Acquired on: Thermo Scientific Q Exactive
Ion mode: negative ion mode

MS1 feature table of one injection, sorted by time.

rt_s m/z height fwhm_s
618 156.999 7.7e4 20
619 96.939 2.1e5 4
619 148.907 6.6e4 93
620 122.033 1.8e5 8
621 78.982 6.1e4 9
621 184.098 6.0e4 36
621 96.960 2.5e5 4
623 105.955 5.1e4 8
623 140.964 2.0e5 7
623 122.033 1.7e5 12
626 96.960 2.4e5 2
627 156.999 7.7e4 6
627 115.004 6.9e4 25
629 134.865 1.1e5 171
629 134.866 7.1e4 172
629 165.038 3.7e4 170
629 105.955 6.1e4 4
630 136.863 4.6e4 50
631 132.868 1.7e5 173
631 141.070 1.7e5 6
631 97.000 1.5e5 6
632 96.939 1.7e5 4
633 97.000 1.7e5 2
633 179.056 3.7e4 57
635 667.064 3.2e5 10
635 333.029 3.1e5 10
635 179.038 2.6e5 61
635 633.127 6.4e4 14
635 140.964 2.0e5 14
635 334.026 1.2e5 11
635 83.001 4.7e4 18
635 306.067 4.2e4 10
635 620.020 3.2e4 8
637 147.947 3.3e5 207
637 743.072 1.1e5 9
637 105.955 7.1e4 8
637 78.982 4.5e4 8
637 83.049 3.9e4 8
637 104.021 7.7e4 175
638 217.108 3.2e4 143
639 140.963 1.1e5 4
642 105.017 1.5e5 177
642 481.977 6.5e4 17
643 423.030 8.3e4 20
643 105.955 4.8e4 4
643 156.999 7.7e4 19
646 141.071 2.0e5 15
646 83.049 4.6e4 13
648 105.955 4.3e4 4
652 115.004 5.8e4 32
652 83.001 4.5e4 19
652 140.963 2.0e5 11
655 97.000 1.1e5 11
655 105.955 4.8e4 10
656 96.939 1.1e5 9
657 156.999 7.6e4 6
658 83.049 4.1e4 13
659 521.983 4.7e4 33
660 140.964 1.9e5 11
662 97.000 8.2e4 10
663 122.033 1.8e5 15
663 442.017 3.8e4 27
664 141.071 1.9e5 4
664 535.084 1.4e5 10
664 535.586 4.3e4 11
665 156.999 7.3e4 9
667 96.939 9.6e4 9
670 141.071 1.9e5 6
670 284.268 1.0e5 6
670 86.025 5.8e4 4
670 92.035 4.5e4 14
670 303.233 3.6e4 11
670 77.015 3.3e4 8
671 105.955 4.9e4 10
671 96.939 8.8e4 7
671 83.001 4.5e4 8
671 83.049 3.6e4 4
674 105.955 4.9e4 4
675 140.964 1.9e5 5
675 96.939 8.8e4 14
676 179.038 2.6e5 68
676 83.001 4.5e4 7
676 181.947 4.3e4 174
680 140.963 1.8e5 5
680 156.999 8.2e4 19
681 97.001 7.3e4 6
681 115.004 4.7e4 3
682 141.070 1.5e5 6
682 96.939 8.1e4 6
683 265.057 4.4e4 30
686 141.071 1.8e5 6
686 97.000 7.7e4 23
686 105.955 5.0e4 13
687 115.004 4.9e4 14
688 227.101 8.2e4 41
694 156.999 7.9e4 12
694 140.963 1.9e5 9
697 105.955 4.1e4 6
699 141.071 1.8e5 9
703 141.070 1.5e5 3
